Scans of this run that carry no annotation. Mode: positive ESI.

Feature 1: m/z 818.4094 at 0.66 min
119.0856 9
135.0793 2
281.1382 5
387.1804 23
404.2076 16
415.2111 100
432.2383 47
818.4120 40

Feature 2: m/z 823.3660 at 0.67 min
409.1631 26
437.1948 100
823.3674 38

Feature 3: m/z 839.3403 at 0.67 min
425.1393 40
437.1907 4
453.1692 100
839.3413 32

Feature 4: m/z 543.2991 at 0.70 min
87.0569 9
128.1118 3
129.1015 75
220.9868 5
409.1597 7
437.1926 100
482.9420 5
543.3051 71

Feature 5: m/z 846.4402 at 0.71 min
119.0856 8
281.1369 5
397.2058 2
415.2123 100
432.2388 50
846.4434 44

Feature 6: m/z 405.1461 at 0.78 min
93.0713 3
105.0700 28
106.0733 9
119.0466 2
121.0652 12
122.0679 7
129.0544 3
147.0650 4
238.9186 3
267.1241 6
268.1270 6
282.9301 2
370.1749 2
387.1827 3
387.2834 2
388.1848 100
405.1459 31

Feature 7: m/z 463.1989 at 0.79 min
59.0628 21
281.0672 1
282.8726 1
296.8706 1
298.9557 1
301.1367 1
340.8688 2
341.0209 1
342.0197 1
342.8464 1
343.1300 1
358.8866 1
380.9473 1
380.9763 1
402.8214 1
402.9036 1
410.1031 1
428.2101 1
430.0862 1
444.9351 1
463.1993 100

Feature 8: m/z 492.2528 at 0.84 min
59.0632 40
88.1141 100
102.1288 58
214.2568 12
230.2449 8
251.0514 23
258.9737 8
301.1378 14
307.0086 9
307.1118 11
363.1738 100
371.9340 23
397.0817 8
410.1654 11
411.0957 13
419.2401 35
431.9056 11
432.2899 11
474.2442 9
475.1569 11
475.2916 66
475.3045 46

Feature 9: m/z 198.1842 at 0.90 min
59.0656 1
78.9888 2
86.0612 5
97.0004 6
98.9752 17
107.0826 1
114.0316 7
115.9576 1
127.0890 2
138.1265 2
139.9994 1
140.1051 2
156.0795 5
156.9798 2
157.0163 5
157.0240 3
157.0371 1
170.0641 1
180.1019 3
181.0610 2
181.1208 1
198.1850 100

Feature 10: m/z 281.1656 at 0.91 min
98.9763 3
121.0277 4
122.0337 4
123.0338 4
149.0230 61
150.0261 81
151.0284 100
205.0866 4
206.0876 9
207.0915 19
281.1646 26

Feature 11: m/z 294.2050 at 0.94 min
57.0724 5
137.0614 3
145.0642 4
146.0723 3
151.1006 3
157.0469 6
157.0611 7
159.0820 3
159.1115 6
161.0954 75
165.0524 13
175.1119 6
179.1085 20
203.1056 55
216.9498 4
219.1366 6
221.1175 100
235.1661 4
235.1773 4
277.1801 52
277.2249 8
294.2091 62

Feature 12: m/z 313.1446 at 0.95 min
65.0379 4
91.0542 94
98.9770 2
121.0254 6
149.0228 100
150.0360 2
205.0838 28
210.9255 3
212.0603 3
239.0660 6
271.9445 8
295.1856 2
296.2098 2
313.1486 60

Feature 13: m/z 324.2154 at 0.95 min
59.0598 1
87.0492 7
88.1161 7
105.0321 6
149.0261 36
205.0805 14
279.0982 3
279.1694 20
282.9846 12
307.2345 10
307.2605 22
324.2165 100

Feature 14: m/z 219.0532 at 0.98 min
98.9761 100
99.9810 3
119.0836 3
141.0162 2
158.9978 16
159.0321 28
177.0086 4
177.0408 2
201.0288 3
201.1267 4
203.1429 7
219.0553 5

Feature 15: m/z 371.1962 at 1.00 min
59.0621 100
111.0440 9
129.0531 16
147.0667 2
166.9551 8
241.1739 6
259.2006 15
268.2651 34
268.9753 21
268.9875 11
271.9400 6
275.2891 9
318.2391 5
353.2563 7
354.2119 4
355.2015 7
371.1907 90

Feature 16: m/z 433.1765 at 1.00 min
88.1182 4
119.0872 63
120.0884 22
133.0833 3
135.0812 17
136.0811 14
154.1314 4
256.9717 5
261.9735 5
281.1346 4
282.1336 5
312.9873 3
319.2887 7
354.8843 6
392.1033 6
398.2495 5
414.9506 3
416.2161 100
416.2616 17
416.2967 11
433.1800 66

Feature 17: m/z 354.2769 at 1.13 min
59.0513 2
59.0624 5
88.1133 100
101.0613 2
180.9719 5
221.1211 2
253.1586 4
271.9361 14
276.9399 2
319.1760 2
337.1325 2
337.2210 16
337.2719 7
354.2790 95

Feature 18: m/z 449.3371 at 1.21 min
59.0630 26
88.1103 1
171.1463 4
222.8897 1
238.9438 1
300.8969 1
301.1454 1
312.8596 1
322.9963 2
326.9426 1
388.9636 1
388.9956 1
414.2918 1
432.2779 1
432.2993 1
449.3403 100

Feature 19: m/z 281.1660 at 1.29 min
121.0280 4
122.0330 6
123.0348 4
149.0238 56
150.0263 74
151.0287 100
205.0820 4
206.0915 9
207.0930 18
281.1653 25

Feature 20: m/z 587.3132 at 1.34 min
59.0621 8
128.9528 1
327.2878 10
551.2851 3
552.4953 1
569.3088 14
587.3153 100

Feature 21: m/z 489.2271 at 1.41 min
59.0637 2
83.0516 1
105.0707 24
119.0491 5
133.0827 1
203.1078 2
229.0929 3
247.0929 1
249.1109 13
293.0960 1
308.9352 2
320.9135 1
340.9527 1
356.9050 2
366.8729 2
369.1748 10
383.1410 9
428.9925 3
429.2427 1
454.3575 2
471.2988 1
489.2262 100

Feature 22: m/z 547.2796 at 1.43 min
59.0629 11
89.0611 1
133.0826 1
166.0954 1
177.1111 1
209.1104 1
247.2038 1
279.1572 1
291.2312 1
292.2317 1
301.1432 1
403.2238 2
404.2343 3
426.8511 1
489.2320 1
530.2891 1
530.3784 12
547.2823 100

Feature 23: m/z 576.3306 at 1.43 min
88.1129 35
149.0250 4
150.0247 2
151.0307 1
205.0866 4
206.0890 2
207.0944 1
279.1526 5
279.1662 2
280.1600 5
281.1558 1
281.1700 3
496.4040 1
496.4260 1
496.8349 2
559.3952 3
576.3262 100

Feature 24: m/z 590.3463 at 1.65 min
88.0766 1
88.1131 19
89.0598 1
133.0843 1
165.0920 1
177.1161 1
185.0756 1
203.1004 1
247.2058 1
291.2333 2
427.3119 2
441.3134 1
447.2541 1
503.2353 1
528.8510 1
529.3801 1
530.1241 1
530.1826 1
530.8815 1
573.4034 10
588.4835 1
590.3467 100

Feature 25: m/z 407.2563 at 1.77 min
57.0745 4
81.0690 3
87.0572 8
95.0871 2
98.9860 3
109.1043 3
129.0533 7
129.1020 13
155.0117 37
222.8822 2
241.0587 4
253.2464 2
253.2617 4
259.0689 3
298.0818 2
301.1396 24
338.9669 3
346.9941 3
389.2630 5
390.1178 8
390.2438 5
407.2562 100

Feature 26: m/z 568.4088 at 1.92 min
104.1075 2
184.0731 12
492.3438 7
510.3545 100
568.4075 15

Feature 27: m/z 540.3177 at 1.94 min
104.1109 11
262.0740 5
433.2200 3
473.2675 8
532.3434 4
540.3210 100

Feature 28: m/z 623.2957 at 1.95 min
104.1064 7
177.9279 1
205.9256 1
251.9514 1
297.0156 1
400.1526 1
430.1643 1
430.1865 1
448.1718 4
492.3400 10
492.3627 3
504.2184 4
507.2534 21
510.3520 1
532.3507 4
563.2694 16
563.2986 6
605.2718 4
623.2996 100

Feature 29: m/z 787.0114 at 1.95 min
473.2656 19
474.2603 2
532.3356 100
533.3470 6
787.0099 25

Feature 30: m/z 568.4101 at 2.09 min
184.0732 20
492.3455 7
510.3553 100

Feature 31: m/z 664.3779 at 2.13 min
105.0711 3
259.1691 2
265.1074 3
295.1173 5
407.2451 2
517.2229 11
527.3013 6
535.2311 17
573.2905 3
591.2936 5
647.3585 100
664.3851 81

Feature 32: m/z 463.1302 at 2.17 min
59.0627 17
149.0403 7
207.0321 32
223.0619 72
265.0195 10
266.9926 12
281.0511 100
296.8662 5
297.0799 54
298.9613 14
301.1352 16
301.1477 19
341.0233 9
342.0159 11
355.0687 19
358.9079 14
371.1034 38
402.9113 6
430.0876 31
445.1206 17
446.1201 47
463.1297 27

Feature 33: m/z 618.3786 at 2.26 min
59.0629 1
88.1145 14
213.1071 1
455.3380 9
523.8647 3
531.2772 4
533.3532 4
558.1204 3
601.3800 1
618.3810 100

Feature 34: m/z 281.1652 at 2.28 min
121.0270 3
122.0315 5
123.0352 3
149.0233 58
150.0263 73
151.0280 100
205.0851 3
206.0892 7
207.0924 20
281.1652 27

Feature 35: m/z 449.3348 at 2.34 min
59.0631 43
344.8941 3
449.3377 100

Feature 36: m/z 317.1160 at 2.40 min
98.9767 12
222.1201 1
256.9645 65
257.1049 6
257.9679 8
258.2411 5
274.9691 8
282.2427 5
317.1183 100

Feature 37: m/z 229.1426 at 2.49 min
54.9394 36
59.0623 97
95.9611 46
105.0332 12
123.0856 34
127.9549 99
137.0603 14
168.9798 53
169.0925 74
169.1367 8
169.9711 24
170.9644 8
187.0880 25
187.1112 100
187.1491 61
188.0129 84
211.1399 27
211.1614 35
212.1018 35

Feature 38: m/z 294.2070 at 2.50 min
133.1005 5
137.0669 5
151.0940 5
157.0521 5
159.1174 8
161.0953 100
162.1049 7
165.0572 7
175.1132 8
185.1298 7
193.1255 8
203.1065 42
221.1169 63
233.8952 5
235.1635 10
235.1717 8
238.1437 8
259.1143 10
277.1366 12
277.1765 68
277.2346 14
294.2039 55

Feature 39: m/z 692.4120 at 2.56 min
119.0862 7
413.2683 2
414.2702 5
457.1924 2
545.2511 7
563.2628 17
601.3101 4
675.3909 100
692.4160 74

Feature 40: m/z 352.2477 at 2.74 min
59.0624 3
74.0979 100
88.1124 2
149.0269 2
279.0959 8
335.2105 5
335.3088 3
352.2516 65

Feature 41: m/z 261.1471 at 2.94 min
54.9884 3
59.0602 5
98.9753 100
99.9800 38
140.0020 36
140.9791 3
141.0025 23
141.0410 8
158.9977 25
159.0332 25
160.0020 17
160.0341 19
163.1531 4
200.0514 3
201.0263 14
201.0430 4
201.0617 13
201.0784 4
220.0978 3
226.1444 4
243.1796 3
244.2221 6

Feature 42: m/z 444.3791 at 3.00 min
59.0626 29
88.1129 1
102.1284 1
132.1375 1
185.1179 7
203.1266 1
297.2430 1
301.1387 1
315.2559 2
324.2202 2
340.0037 1
427.3060 1
427.3765 15
444.3806 100

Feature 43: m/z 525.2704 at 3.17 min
213.0044 5
367.2890 3
391.2108 11
405.2275 3
465.2508 100
525.2684 28

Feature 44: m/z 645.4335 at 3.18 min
301.1409 100
367.2823 14
645.4316 29

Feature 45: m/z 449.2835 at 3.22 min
59.0630 74
104.9935 6
315.2259 5
367.2818 100
375.2241 3
389.2646 20
449.2793 52

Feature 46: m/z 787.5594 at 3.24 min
309.2104 17
383.2484 6
401.2591 4
443.2679 76
635.4994 7
653.4961 4
653.5247 2
727.5417 30
787.5588 100

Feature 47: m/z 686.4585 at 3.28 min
113.1334 2
149.0229 26
167.0331 6
205.0856 8
261.1473 3
279.1590 32
391.2845 100
408.3079 6
686.4645 18

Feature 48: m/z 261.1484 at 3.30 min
54.9872 3
59.0608 4
98.9760 100
99.9785 33
139.0121 2
140.0015 31
141.0052 21
141.0380 3
142.0353 8
158.9943 19
159.0313 25
159.9944 2
160.0026 14
160.0359 23
198.8895 3
199.0408 3
200.0217 5
200.0562 8
201.0253 7
201.0658 21
243.0734 4
243.2055 4

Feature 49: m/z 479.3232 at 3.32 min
59.0628 25
88.0777 3
88.1130 100
89.1161 24
479.3270 94

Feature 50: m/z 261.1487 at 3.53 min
98.9757 100
99.9800 31
124.1112 3
140.0019 34
141.0045 21
158.9973 18
159.0341 27
159.0519 4
160.0011 19
160.0366 26
200.0568 10
200.9341 5
201.0245 11
201.0636 28
219.0898 5
220.0614 8
220.0910 7
226.1538 5
244.1346 6
244.1886 5
244.2102 8
261.1458 38

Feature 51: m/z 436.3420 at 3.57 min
102.1313 6
149.0211 47
160.9933 4
167.0394 23
261.0413 31
261.0564 14
271.9778 5
279.0611 10
331.8656 22
377.1333 100
391.2602 6
391.2805 21
395.0985 24
419.3138 12

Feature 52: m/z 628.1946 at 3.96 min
207.0326 6
223.0632 24
241.0730 4
266.9985 17
281.0505 17
297.0816 7
341.0177 16
355.0696 84
371.1009 100
389.1091 2
429.0890 15
445.1200 28
593.1580 6
611.1702 6
628.1940 89

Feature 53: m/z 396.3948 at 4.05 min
59.0625 84
88.1125 3
102.1302 3
118.0871 12
118.1208 11
119.0258 2
229.9643 5
291.9749 3
295.1941 8
379.2994 4
396.3945 100

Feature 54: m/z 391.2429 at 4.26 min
71.0872 3
113.1329 3
149.0232 100
167.0337 15
261.1482 3
279.1591 9

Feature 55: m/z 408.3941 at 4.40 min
71.0867 3
113.1329 3
149.0234 100
167.0338 15
261.1493 4
279.1591 11
391.2835 74
408.3954 3

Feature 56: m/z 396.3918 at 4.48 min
59.0627 97
118.0861 4
118.1190 4
172.0370 2
187.9278 4
294.9385 2
295.1837 2
321.3141 3
338.3454 10
351.3566 2
379.2336 3
379.3156 11
396.3938 100

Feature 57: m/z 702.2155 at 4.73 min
207.0317 2
223.0638 8
266.9991 6
281.0509 10
297.0823 6
315.0924 2
341.0177 15
355.0696 33
371.1010 39
389.1103 1
415.0391 1
429.0883 27
445.1189 29
463.1319 1
503.1048 1
519.1398 3
651.1486 2
667.1733 10
685.1794 2
702.2108 100

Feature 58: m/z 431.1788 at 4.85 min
59.0621 1
153.1358 1
415.1438 4
415.1566 2
416.1576 3
431.1801 100

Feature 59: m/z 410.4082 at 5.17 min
59.0633 37
71.0855 2
88.1135 4
113.1322 2
132.1382 25
149.0229 30
150.0271 30
151.0277 18
167.0333 3
168.0390 2
169.0367 4
263.1580 2
280.1584 2
281.1697 4
352.3522 5
393.2921 60
410.4115 100

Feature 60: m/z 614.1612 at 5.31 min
207.0325 4
209.0311 2
223.0628 12
224.0628 3
225.0604 6
266.9906 2
281.0518 37
282.0501 15
283.0497 28
297.0846 23
298.0843 10
299.0778 20
335.1226 8
336.1280 10
355.0705 17
356.0694 13
357.0699 32
373.1027 4
563.3442 3
579.3589 4
597.1381 18
614.1631 100

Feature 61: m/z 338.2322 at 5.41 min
59.0631 100
60.0660 20
60.0828 19
69.0716 2
88.1128 2
97.0653 2
121.1002 4
149.0214 2
149.0300 2
205.0817 5
256.2661 3
256.9608 4
277.9544 4
279.0851 3
279.1601 7
280.0945 4
303.1447 3
303.2996 5
321.3129 14

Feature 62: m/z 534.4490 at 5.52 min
59.0603 1
88.0754 2
88.1122 40
143.1165 6
211.1349 5
231.0119 3
363.1730 8
369.0210 7
397.0355 17
439.1261 23
475.2989 6
517.2327 6
517.2969 6
517.3342 13
517.3561 24
534.4529 100

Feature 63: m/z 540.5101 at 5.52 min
59.0637 17
88.1151 9
89.1123 1
191.1061 3
235.0928 1
253.1037 2
253.1171 2
261.1139 1
262.1076 2
284.2871 2
327.1967 3
480.2728 2
482.4559 4
505.4421 3
523.3351 2
523.3900 2
523.4158 5
540.5110 100

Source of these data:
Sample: material: lipid standards; method: reversed-phase LC-MS QTOF positive mode; run type: standard
Data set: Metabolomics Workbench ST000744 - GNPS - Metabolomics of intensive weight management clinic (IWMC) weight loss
